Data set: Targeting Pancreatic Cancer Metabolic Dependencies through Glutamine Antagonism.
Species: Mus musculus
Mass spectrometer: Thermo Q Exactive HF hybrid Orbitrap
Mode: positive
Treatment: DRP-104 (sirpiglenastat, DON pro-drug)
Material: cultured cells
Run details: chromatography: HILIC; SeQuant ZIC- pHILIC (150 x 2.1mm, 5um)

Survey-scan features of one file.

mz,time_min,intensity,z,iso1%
78.038,8.58,8.4e4,-,-
99.057,8.58,8.2e4,-,-
99.044,8.58,8.0e4,-,-
81.034,8.58,6.1e4,-,-
96.045,8.60,6.5e4,-,-
212.034,8.60,5.3e4,-,-
105.954,8.60,5.2e4,-,-
144.097,8.62,1.4e5,-,-
98.078,8.62,1.1e5,-,-
121.895,8.62,9.4e4,-,-
78.037,8.62,9.1e4,-,-
144.034,8.64,1.3e5,-,-
291.069,8.64,1.2e5,-,-
98.043,8.64,1.1e5,-,-
212.149,8.64,1.0e5,-,-
154.061,8.64,7.2e4,-,-
129.105,8.64,5.2e4,-,-
130.050,8.64,4.8e4,-,-
194.048,8.66,6.6e4,-,-
190.012,8.69,2.0e5,-,-
385.125,8.69,1.1e5,-,-
78.014,8.69,8.5e4,-,-
212.034,8.69,4.1e4,-,-
257.123,8.69,3.7e4,-,-
88.076,8.71,1.4e5,-,-
229.154,8.71,7.4e4,-,-
487.664,8.71,5.8e4,-,-
78.025,8.71,4.9e4,-,-
212.127,8.71,3.6e4,-,-
153.054,8.73,1.2e5,-,-
121.938,8.73,8.3e4,-,-
325.087,8.73,4.6e4,-,-
679.248,8.73,4.3e4,-,-
153.041,8.73,3.6e4,-,-
212.152,8.76,1.9e5,-,-
470.156,8.76,4.8e4,-,-
408.123,8.78,8.1e4,-,-
405.198,8.78,4.9e4,-,-
78.016,8.80,8.7e4,-,-
338.154,8.83,9.9e4,-,-
189.024,8.83,5.2e4,-,-
361.047,8.83,5.1e4,-,-
78.015,8.85,9.8e4,-,-
127.050,8.87,1.4e5,-,-
252.118,8.87,1.3e5,-,-
339.065,8.87,1.2e5,-,-
170.092,8.87,1.2e5,-,-
88.076,8.87,9.9e4,-,-
78.016,8.87,9.7e4,-,-
279.056,8.87,8.8e4,-,-
211.365,8.87,8.4e4,-,-
786.162,8.87,7.6e4,1,47
212.828,8.87,7.5e4,-,-
190.107,8.87,5.7e4,-,-
130.086,8.87,4.8e4,-,-
217.118,8.90,2.5e5,-,-
121.918,8.90,1.5e5,-,-
78.016,8.90,1.0e5,-,-
78.027,8.90,9.3e4,-,-
258.071,8.90,8.4e4,-,-
491.158,8.90,5.5e4,-,-
117.103,8.90,4.2e4,-,-
218.066,8.90,3.9e4,-,-
129.066,8.90,3.9e4,-,-
188.054,8.90,3.6e4,-,-
212.039,8.92,2.4e5,-,-
121.940,8.92,1.4e5,-,-
99.056,8.92,6.2e4,-,-
211.984,8.92,5.7e4,-,-
121.896,8.94,1.2e5,-,-
78.038,8.94,1.1e5,-,-
212.206,8.94,6.4e4,-,-
114.055,8.94,5.7e4,-,-
163.133,8.94,5.1e4,-,-
121.961,8.94,4.3e4,-,-
78.016,8.96,1.1e5,-,-
257.148,8.96,9.3e4,-,-
83.061,8.96,6.4e4,-,-
257.185,8.96,5.3e4,-,-
193.133,8.96,4.8e4,-,-
124.125,8.96,4.5e4,-,-
288.202,8.96,4.2e4,-,-
292.126,8.96,3.9e4,-,-
123.097,8.98,2.5e5,-,-
270.144,8.98,1.9e5,-,-
88.076,8.98,1.2e5,-,-
78.039,8.98,9.9e4,-,-
121.942,8.98,9.1e4,-,-
228.196,8.98,8.0e4,-,-
240.109,8.98,6.1e4,-,-
232.093,8.98,4.8e4,-,-
96.081,8.98,4.6e4,-,-
73.078,8.98,4.3e4,-,-
78.015,9.00,1.3e5,-,-
76.089,9.00,1.2e5,-,-
748.616,9.00,7.5e4,-,-
119.083,9.00,6.8e4,-,-
198.124,9.00,4.6e4,-,-
159.113,9.00,3.8e4,-,-
262.090,9.00,3.7e4,-,-
